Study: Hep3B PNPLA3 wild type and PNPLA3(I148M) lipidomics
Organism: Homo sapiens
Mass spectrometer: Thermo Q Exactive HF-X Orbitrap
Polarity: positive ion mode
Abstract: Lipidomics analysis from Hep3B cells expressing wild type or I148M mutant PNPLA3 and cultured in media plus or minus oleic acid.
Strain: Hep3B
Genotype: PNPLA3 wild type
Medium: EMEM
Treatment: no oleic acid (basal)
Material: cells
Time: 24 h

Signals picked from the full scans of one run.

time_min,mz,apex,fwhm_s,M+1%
2.18,330.3365,8.1e5,11,20
2.18,546.3553,5.9e5,20,-
2.21,339.2892,1.7e6,9,23
2.21,284.3310,7.3e5,10,23
2.21,511.3031,6.2e5,8,25
2.24,508.3398,1.1e6,11,30
2.26,302.3052,1.7e6,12,20
2.37,399.3579,6.2e5,7,26
2.39,485.1125,8.5e5,7,40
2.39,480.1570,8.2e5,6,48
2.39,508.1883,6.4e5,7,42
2.39,501.0863,5.8e5,7,45
2.43,530.3483,9.3e5,16,38
2.46,688.5204,1.1e6,34,40
2.46,394.3525,6.8e5,30,26
2.49,644.4941,1.6e6,16,35
2.49,350.3262,1.0e6,19,18
2.51,400.3419,2.7e6,7,25
2.51,600.4679,2.1e6,16,35
2.51,482.4049,1.8e6,64,29
2.51,438.3788,1.0e6,41,-
2.53,760.5782,6.4e5,48,47
2.56,499.5865,9.1e5,9,-
2.56,493.1236,8.7e5,9,-
2.57,556.4417,2.5e6,17,35
2.57,478.3292,7.9e5,11,38
2.59,534.2950,1.5e6,6,25
2.59,429.2610,9.2e5,23,38
2.59,502.3474,6.6e5,7,23
2.59,991.6720,6.4e5,6,68
2.60,512.4156,2.8e6,16,29
2.63,468.3893,2.7e6,15,33
2.63,476.2746,1.5e6,7,25
2.63,313.2734,1.4e6,6,17
2.63,436.2819,5.4e5,6,28
2.65,496.4201,1.3e6,73,30
2.66,540.4468,1.6e6,99,34
2.66,452.3943,8.0e5,79,-
2.66,352.2451,5.4e5,21,-
2.68,424.3630,2.2e6,14,24
2.68,716.5513,7.9e5,53,-
2.69,628.4992,1.3e6,88,42
2.71,464.3579,6.9e6,9,24
2.71,544.3370,2.0e6,11,32
2.71,380.3368,1.6e6,13,27
2.71,584.4730,1.5e6,82,-
2.71,469.3131,1.5e6,9,33
2.71,672.5251,1.0e6,76,-
2.71,567.3552,8.2e5,7,26
2.71,351.2502,7.4e5,6,-
2.71,525.8582,6.7e5,11,-
2.71,492.3893,6.5e5,10,30
2.71,681.3426,6.5e5,20,-
2.71,408.3682,5.8e5,18,25
2.71,550.3747,5.6e5,10,-
2.72,363.3101,1.1e6,7,20
2.72,401.2660,6.7e5,13,30
2.72,532.9776,5.8e5,9,-
2.77,336.3105,8.3e5,12,21
2.77,509.3339,7.0e5,6,-
2.77,594.3763,6.4e5,22,37
2.77,585.4764,5.9e5,67,-
2.79,486.3457,1.1e6,6,-
2.79,319.2840,6.0e5,12,20
2.80,360.3621,1.5e6,13,25
2.81,502.2897,5.9e5,8,27
2.83,529.3602,1.3e6,12,38
2.83,246.2427,5.5e5,292,-
2.89,420.3319,5.9e5,15,22
2.91,650.4387,6.6e5,11,36
2.94,654.3317,1.6e6,10,35
2.94,637.3051,1.2e6,20,40
2.94,682.3653,7.4e5,21,-
3.04,480.3448,1.4e6,12,28
3.13,603.4969,8.7e5,14,75
3.15,482.3607,2.1e6,12,28
3.20,510.3555,7.3e6,11,28
3.24,408.2930,4.3e6,10,28
3.24,470.2148,7.9e5,10,27
3.28,468.3085,8.1e5,7,25
3.31,358.3678,6.0e5,13,24
3.31,508.3764,5.8e5,14,30
3.34,536.3711,8.2e5,12,29
3.42,312.3623,1.1e6,10,26
3.46,371.1012,5.2e6,7,29
3.46,582.2082,2.9e6,8,52
3.46,581.1869,1.3e6,8,27
3.46,415.1274,1.1e6,7,31
3.46,559.1313,9.8e5,8,44
3.46,355.0698,9.0e5,7,33
3.46,223.0637,8.1e5,7,-
3.46,575.1054,7.5e5,8,50
3.67,546.3531,5.6e5,9,36
3.71,716.5518,1.1e6,23,38
3.76,672.5256,1.5e6,25,40
3.82,628.4995,2.1e6,22,38
3.84,650.4390,3.1e6,26,37
3.84,428.3731,1.1e6,10,32
3.84,353.2661,7.1e5,6,21
3.88,584.4732,2.9e6,20,35
